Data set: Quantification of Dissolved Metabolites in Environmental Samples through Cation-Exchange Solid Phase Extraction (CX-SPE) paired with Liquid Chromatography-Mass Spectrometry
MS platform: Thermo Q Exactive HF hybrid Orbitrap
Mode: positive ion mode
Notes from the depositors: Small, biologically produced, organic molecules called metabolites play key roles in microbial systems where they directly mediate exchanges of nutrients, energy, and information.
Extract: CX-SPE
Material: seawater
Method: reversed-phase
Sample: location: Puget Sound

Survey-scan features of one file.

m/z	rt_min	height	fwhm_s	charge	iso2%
163.039	3.53	5.9e5	6	-	-
125.096	3.54	4.7e5	5	1	-
143.107	3.54	6.6e5	5	1	-
273.167	3.56	4.9e5	8	1	-
300.069	3.57	6.3e7	4	1	5
322.051	3.57	2.9e6	4	1	-
210.538	3.57	4.9e5	3	2	-
243.044	3.58	5.4e5	5	1	-
179.064	3.61	7.9e5	6	1	4
432.281	3.64	1.4e6	4	1	3
234.134	3.72	5.2e5	4	-	-
217.107	3.73	2.3e6	4	1	1
239.089	3.73	6.5e5	3	1	-
262.165	3.73	8.1e5	4	1	-
139.076	3.80	6.2e6	5	1	-
300.069	3.87	8.1e6	3	1	4
213.110	3.88	7.6e5	4	-	-
127.016	3.88	6.4e5	4	-	-
183.078	3.88	1.3e7	4	1	1
155.047	3.88	1.6e6	4	1	-
191.128	3.88	1.3e6	4	1	-
228.136	3.88	9.2e5	4	1	-
101.060	3.88	8.1e5	4	1	-
236.186	3.88	7.4e5	4	1	-
205.060	3.88	5.6e5	4	1	-
98.985	3.89	4.5e6	4	-	-
170.118	3.90	7.6e5	3	1	-
146.060	3.91	8.5e5	4	1	-
137.060	4.01	8.9e5	4	1	-
144.139	4.09	2.5e6	5	1	-
225.160	4.16	5.3e5	3	1	-
158.003	4.20	8.5e5	245	-	-
130.123	4.23	6.0e5	4	1	-
383.154	4.23	1.7e6	2	1	3
153.055	4.24	5.9e5	4	1	-
148.076	4.34	1.0e6	4	1	-
172.076	4.46	1.3e7	4	1	1
328.101	4.47	8.3e5	3	1	4
184.133	4.63	5.0e5	4	1	-
328.101	4.73	1.9e6	3	1	4
166.086	4.74	6.9e6	3	1	-
160.076	4.80	1.1e6	4	1	-
328.101	4.83	3.2e6	3	1	4
306.081	4.90	7.6e5	4	1	-
181.102	4.90	2.3e7	4	1	2
134.090	4.90	5.3e6	4	1	5
151.055	4.90	4.0e6	4	2	-
171.568	4.90	2.6e6	4	2	-
265.055	4.90	9.0e5	4	-	-
151.557	4.90	4.9e5	4	2	-
135.097	4.91	3.3e6	4	1	1
133.084	4.91	2.7e6	4	1	17
182.106	4.91	2.4e6	4	1	-
160.060	4.91	5.1e5	4	2	-
122.089	4.91	5.0e5	4	-	-
180.096	4.91	2.3e6	4	-	-
151.092	4.91	6.9e5	4	1	-
171.149	4.92	2.5e7	5	1	-
228.069	4.95	8.3e5	8	1	3
184.134	4.97	4.9e5	4	1	-
177.055	5.00	1.6e6	4	1	-
160.076	5.04	1.1e6	5	1	-
135.081	5.06	1.4e6	4	1	-
209.202	5.10	1.4e6	21	-	-
149.024	5.10	1.2e6	4	1	-
155.060	5.12	9.4e5	3	2	-
221.060	5.12	5.4e5	3	1	-
268.086	5.12	5.3e5	3	1	-
189.112	5.12	5.2e5	3	1	-
171.102	5.12	4.9e5	3	1	-
144.139	5.14	1.3e6	5	1	-
151.035	5.16	6.3e5	335	-	-
150.092	5.16	5.9e5	4	1	-
328.101	5.18	8.3e5	3	1	4
161.096	5.23	6.2e5	3	1	-
143.040	5.26	1.0e6	266	-	-
328.101	5.27	7.2e6	3	1	4
150.085	5.32	5.6e5	3	-	-
149.060	5.32	1.1e6	3	1	-
233.079	5.32	7.9e5	3	1	-
328.101	5.33	6.5e6	3	1	4
139.112	5.36	1.3e6	3	1	-
157.123	5.36	1.1e6	3	1	-
111.021	5.38	4.7e5	60	-	-
151.092	5.39	8.6e5	3	1	-
280.134	5.40	4.6e6	3	1	2
191.071	5.50	1.1e6	4	1	-
136.022	5.50	6.2e5	5	1	-
191.107	5.60	7.6e5	3	1	-
249.096	5.65	1.7e6	3	1	2
161.060	5.86	2.3e6	3	1	-
230.175	5.98	7.8e5	3	1	-
151.076	5.99	6.2e5	3	1	-
453.344	6.00	8.1e5	3	1	-
246.113	6.01	7.3e5	3	1	-
149.096	6.08	9.2e5	4	1	-
200.147	6.11	5.9e5	87	-	-
167.070	6.13	1.6e6	3	1	-
144.139	6.17	6.5e5	4	1	-
206.082	6.18	5.5e5	3	1	-
205.123	6.30	5.3e5	3	1	-
421.093	6.33	8.0e5	5	1	8
173.060	6.36	1.6e7	3	1	1
188.564	6.44	5.0e5	4	-	-
184.170	6.44	1.4e8	3	1	1
97.992	6.44	6.1e6	267	1	-
111.040	6.44	2.9e6	157	-	-
185.167	6.44	4.7e5	3	1	-
154.990	6.45	3.4e6	259	1	-
367.332	6.45	2.4e6	3	1	-
229.228	6.45	1.2e6	3	1	-
189.091	6.52	4.8e5	3	1	-
163.076	6.53	5.2e5	4	1	-
330.264	6.59	1.5e6	3	1	-
194.154	6.60	6.3e5	4	1	-
209.202	6.70	7.2e5	71	1	-
194.064	6.70	6.4e5	4	1	-
229.032	6.71	2.0e6	3	1	4
225.196	6.86	5.4e5	8	1	-
199.181	6.93	8.7e6	4	1	1
181.123	6.93	4.8e5	3	1	-
244.191	6.95	8.1e5	3	1	-
194.154	6.95	7.9e5	6	1	-
192.139	7.01	5.9e5	3	1	-
123.041	7.04	1.1e6	246	-	-
336.196	7.05	1.1e6	3	1	3
145.035	7.05	6.5e5	407	-	-
261.110	7.05	4.9e5	3	1	-
411.090	7.10	7.9e5	2	1	4
197.100	7.10	1.0e6	3	1	5
196.170	7.18	7.1e6	4	1	1
215.053	7.19	2.8e6	3	1	4
217.144	7.21	5.5e5	2	1	-
209.060	7.22	1.3e6	3	1	-
158.154	7.22	1.3e6	4	1	-
439.122	7.24	8.5e5	2	1	6
421.111	7.24	5.1e5	2	1	-
456.148	7.24	4.7e5	2	1	-
187.076	7.29	1.7e6	3	1	-
102.536	7.40	2.4e6	167	-	-
149.024	7.47	7.8e5	3	1	-
122.547	7.49	1.1e7	123	-	-
139.018	7.49	9.8e6	157	1	-
196.170	7.50	4.2e7	3	1	1
180.045	7.50	1.4e6	82	-	-
241.228	7.50	5.4e5	3	1	-
164.067	7.50	7.5e5	143	-	-
110.020	7.51	4.4e6	236	-	-
94.046	7.51	7.9e5	147	-	-
102.034	7.52	2.8e7	176	1	3
286.157	7.53	7.3e5	3	1	-
336.196	7.54	5.5e5	3	1	-
177.091	7.55	1.1e6	4	1	-
198.186	7.64	2.2e6	3	1	-
123.049	7.64	1.2e6	107	-	-
209.077	7.69	1.5e6	6	-	-
196.550	7.70	5.2e5	2	-	-
160.031	7.70	5.2e5	6	2	-
380.096	7.70	1.8e6	5	1	7
447.150	7.70	1.5e6	3	-	-
294.603	7.70	1.4e6	4	2	-
197.067	7.70	8.6e5	4	2	-
282.578	7.70	8.2e5	3	-	-
370.067	7.70	7.3e5	6	1	-
446.146	7.71	2.5e7	3	2	-
339.069	7.71	4.6e6	5	1	7
438.157	7.71	2.3e6	2	2	-
368.104	7.71	1.5e6	3	2	-
231.116	7.71	1.3e6	4	1	-
340.603	7.71	1.2e6	3	-	-
542.123	7.71	8.5e5	4	1	38
199.054	7.71	7.2e5	3	-	-
427.172	7.71	7.1e5	2	1	-
714.179	7.71	6.0e5	3	1	-
449.155	7.71	5.8e5	2	-	-
277.098	7.71	5.2e5	4	1	-
512.129	7.71	4.8e5	3	1	-
196.048	7.71	3.8e6	5	2	-
447.144	7.71	3.3e6	2	2	-
659.229	7.71	2.0e6	2	2	-
544.699	7.71	5.9e5	2	2	-
214.090	7.72	3.1e8	4	1	5
118.065	7.72	6.0e7	4	1	-
360.118	7.72	1.9e7	3	2	-
552.687	7.72	1.2e7	2	2	-
339.605	7.72	9.9e6	3	2	-
95.050	7.72	6.9e6	4	1	-
282.076	7.72	3.3e6	3	1	3
275.088	7.72	2.9e6	4	2	-
352.129	7.72	1.6e6	3	2	-
454.132	7.72	8.9e5	2	2	-
439.155	7.72	7.4e5	2	2	-
274.090	7.72	3.4e7	4	2	-
158.027	7.72	1.6e7	4	1	4
141.001	7.72	9.9e6	4	1	4
253.577	7.72	3.1e6	4	2	-
361.116	7.72	2.5e6	3	2	-
266.101	7.72	2.4e6	4	2	-
215.090	7.72	2.2e6	4	-	-
511.125	7.72	1.8e6	3	-	-
262.582	7.72	1.3e6	3	-	-
176.554	7.72	1.2e6	6	-	-
215.087	7.72	1.1e6	3	-	-
236.072	7.72	9.5e5	4	-	-
276.086	7.72	8.4e5	4	-	-
294.000	7.72	7.5e5	5	1	12
341.104	7.72	5.6e5	3	-	-
278.027	7.73	4.8e6	6	1	5
167.549	7.73	1.9e6	6	2	-
208.575	7.73	8.2e6	6	1	-
188.062	7.74	3.2e7	6	2	-
319.054	7.74	3.7e6	6	1	6
180.073	7.74	2.2e6	6	-	-
189.060	7.74	1.8e6	6	2	-
190.058	7.74	7.1e5	6	2	-
196.550	7.74	5.0e5	2	-	-
177.091	7.77	6.6e5	4	1	-
276.015	7.79	1.4e6	12	1	-
123.041	7.80	9.9e5	5	-	-
225.095	7.83	1.2e6	3	1	5
219.138	7.83	5.0e5	3	1	-
113.964	7.84	6.0e5	144	-	-
123.041	7.88	1.1e6	8	-	-
193.564	7.93	5.0e5	5	-	-
226.180	7.94	2.1e6	4	1	-
244.191	7.94	1.8e6	4	1	-
95.050	7.96	6.3e5	58	-	-
177.055	8.00	1.1e6	4	1	3
149.024	8.00	2.6e6	4	1	-
223.097	8.00	8.0e5	5	1	-
188.564	8.02	4.9e5	6	-	-
190.541	8.05	6.8e5	3	2	-
188.564	8.06	4.7e5	3	-	-
182.136	8.15	7.5e5	83	-	-
239.107	8.21	1.6e6	3	1	-
123.041	8.22	1.1e6	11	-	-
225.196	8.23	7.5e6	24	1	-
188.564	8.28	5.5e5	24	-	-
123.041	8.38	1.1e6	24	1	-
284.168	8.38	6.8e5	3	1	5
239.110	8.39	3.6e6	3	1	4
200.572	8.39	1.0e6	3	2	-
256.137	8.39	5.6e5	3	1	-
228.196	8.44	2.7e6	8	1	-
251.107	8.45	5.2e5	3	1	-
211.076	8.47	5.5e5	3	1	-
276.015	8.54	2.4e6	7	1	-
237.091	8.70	1.6e7	3	1	1
255.102	8.70	1.1e7	3	1	1
208.568	8.70	2.7e6	3	2	-
188.055	8.70	4.9e5	3	2	-
277.084	8.71	7.0e5	3	1	-
333.264	8.74	6.0e5	3	1	-
247.133	8.75	9.4e5	3	1	-
235.076	8.76	2.4e6	3	1	-
253.086	8.76	1.3e6	3	1	-
195.102	8.76	1.2e6	4	1	-
269.154	8.78	9.3e5	6	1	-
123.041	8.79	1.1e6	7	-	-
123.041	8.83	1.0e6	7	-	-
274.274	8.84	9.0e5	8	1	-
123.041	8.95	1.1e6	7	-	-
314.185	8.95	1.1e6	3	1	4
135.097	8.95	5.0e5	3	1	-
265.123	8.99	1.1e6	4	1	-
237.128	8.99	1.8e6	3	1	1
283.133	8.99	8.6e5	3	1	-
228.106	9.00	2.7e6	3	1	4
274.274	9.04	1.0e7	4	1	1
123.041	9.04	1.1e6	5	-	-
230.248	9.07	8.3e5	4	1	-
382.057	9.10	1.9e6	4	1	9
123.041	9.22	1.0e6	11	-	-
290.269	9.23	1.2e6	4	1	-
123.041	9.37	9.9e5	5	-	-
241.174	9.40	9.4e5	9	-	-
283.133	9.41	1.1e6	3	1	-
265.123	9.41	7.5e5	3	1	-
382.057	9.42	5.0e5	4	1	8
123.041	9.46	9.9e5	7	-	-
123.041	9.53	9.7e5	5	-	-
415.212	9.56	2.4e6	3	1	3
460.270	9.57	3.3e6	3	1	5
432.239	9.57	2.5e6	3	1	3
123.041	9.70	9.7e5	11	-	-
149.060	9.73	5.5e5	4	1	-
337.105	9.73	4.9e5	4	1	-
352.306	9.76	8.4e5	3	1	-
317.212	9.77	1.5e6	3	1	-
396.333	9.78	8.4e5	3	1	3
239.107	9.82	9.0e5	3	1	-
317.212	9.95	1.0e6	6	1	-
123.041	9.99	9.9e5	16	-	-
315.196	10.01	4.4e6	3	1	2
238.615	10.01	8.4e5	3	2	-
104.031	10.12	8.2e5	402	-	-
123.041	10.13	9.1e5	3	-	-
302.306	10.13	1.2e6	3	1	-
123.041	10.16	9.4e5	21	1	-
277.180	10.22	5.5e5	3	1	-
116.053	10.29	1.3e6	5	1	4
297.059	10.29	1.9e6	5	1	19
102.536	10.42	2.8e6	411	-	-
235.170	10.47	8.5e5	3	1	-
302.154	10.51	5.5e5	3	1	-
468.391	10.54	6.1e5	3	1	-
277.217	10.55	7.0e5	4	1	-
424.364	10.55	6.3e5	3	1	-
432.260	10.56	9.1e5	4	1	4
405.054	10.58	9.9e5	10	1	-
167.013	10.62	1.1e7	411	-	-
102.533	10.64	4.8e5	392	-	-
365.137	10.65	5.8e5	7	1	-
163.076	10.65	7.6e5	7	1	-
123.041	10.73	9.1e5	99	-	-
405.054	10.75	8.8e5	5	1	36
302.154	10.76	1.6e6	3	1	3
164.067	10.77	9.1e5	391	-	-
168.016	10.79	5.8e5	396	-	-
295.227	10.81	8.0e5	6	1	-
102.034	10.87	3.0e7	419	-	-
482.406	10.91	5.5e5	3	1	-
149.024	10.93	2.0e6	4	1	-
358.202	10.93	1.4e6	3	1	2
335.126	10.93	7.8e5	3	1	-
91.055	10.93	7.2e5	3	1	-
313.144	10.93	3.1e6	3	1	2
438.380	10.94	8.0e5	4	1	4
394.353	10.95	8.3e5	4	1	-
252.139	11.02	1.2e6	3	2	-
306.291	11.16	8.3e5	9	-	-
140.021	11.18	5.1e5	380	1	-
390.286	11.32	5.8e5	6	1	-
306.291	11.32	1.8e6	4	1	2
208.040	11.34	3.5e6	432	-	-
139.018	11.35	1.3e7	395	-	-
180.045	11.51	2.7e6	402	-	-
94.046	11.58	1.0e6	408	-	-
110.020	11.75	4.8e6	411	-	-
124.544	11.80	5.0e5	409	-	-
122.547	11.83	1.9e7	435	-	-
123.049	11.87	2.1e6	433	-	-
420.333	11.88	1.4e6	3	1	3
425.288	11.88	1.0e6	3	1	3
111.021	12.01	4.9e5	3	-	-
111.021	12.06	4.7e5	6	-	-
406.217	12.06	5.4e5	5	1	5
123.041	12.18	7.6e5	4	-	-
123.041	12.25	7.2e5	124	-	-
382.311	12.25	3.0e6	3	1	4
406.217	12.25	2.2e6	3	1	4
451.275	12.25	5.8e5	3	1	7
284.295	12.30	2.2e6	3	1	2
310.311	12.36	4.8e5	4	1	-
310.311	12.52	3.2e6	6	1	2
198.011	12.57	8.1e5	462	-	-
111.021	12.57	5.7e5	20	-	-
228.196	12.70	8.4e5	4	1	-
111.021	12.70	5.3e5	8	-	-
338.342	12.72	8.8e5	17	1	3
336.327	12.75	5.6e5	3	1	-
111.021	12.81	5.3e5	6	-	-
312.327	12.91	1.1e6	5	1	-
338.342	12.93	2.3e6	4	1	-
338.342	13.06	5.1e7	3	1	3
250.188	13.06	1.5e6	3	2	-
675.677	13.06	1.0e6	3	1	10
229.675	13.06	5.8e5	4	2	-
92.038	13.07	8.4e5	373	-	-
391.285	13.08	7.0e5	3	1	-
364.358	13.16	1.4e6	4	1	3
111.021	13.20	6.3e5	25	-	-
366.374	13.45	1.1e6	3	1	2
340.358	13.47	6.5e5	4	1	-
111.021	13.52	6.6e5	24	-	-
366.374	13.56	8.2e5	3	1	3
111.021	13.73	6.9e5	10	-	-
531.409	13.85	8.9e5	3	1	6
536.167	14.24	7.2e5	3	1	25
382.441	14.30	1.7e6	11	1	4
537.536	14.40	1.5e6	4	1	7
532.440	14.60	6.7e6	3	1	5
537.396	14.60	3.7e6	3	1	5
515.414	14.60	3.6e6	3	1	5
560.472	14.60	1.7e6	3	1	6
614.519	14.60	5.9e5	3	1	7
512.505	14.66	1.1e6	5	1	6
610.185	14.71	6.7e5	3	1	29
131.534	14.73	5.5e5	221	-	-
565.568	14.76	1.2e6	4	1	7
111.021	14.81	7.3e5	122	-	-
663.455	14.86	3.3e6	3	1	11
680.481	14.86	2.7e6	3	1	10
708.512	14.86	1.3e6	3	1	12
762.559	14.86	6.1e5	3	1	15
685.436	14.86	5.0e5	3	1	12
540.536	15.25	9.6e5	6	1	8
647.460	15.28	4.7e5	3	1	11
100.113	15.98	4.8e6	455	-	-
144.982	17.83	5.4e5	282	-	-
94.066	17.91	4.8e5	205	-	-
111.092	17.97	2.0e7	2	-	-
138.103	17.97	1.7e6	2	1	-
165.114	17.97	1.7e6	2	-	-
178.109	17.97	1.1e6	2	-	-
190.109	17.97	8.7e5	1	-	-
114.103	17.97	7.2e5	1	-	-
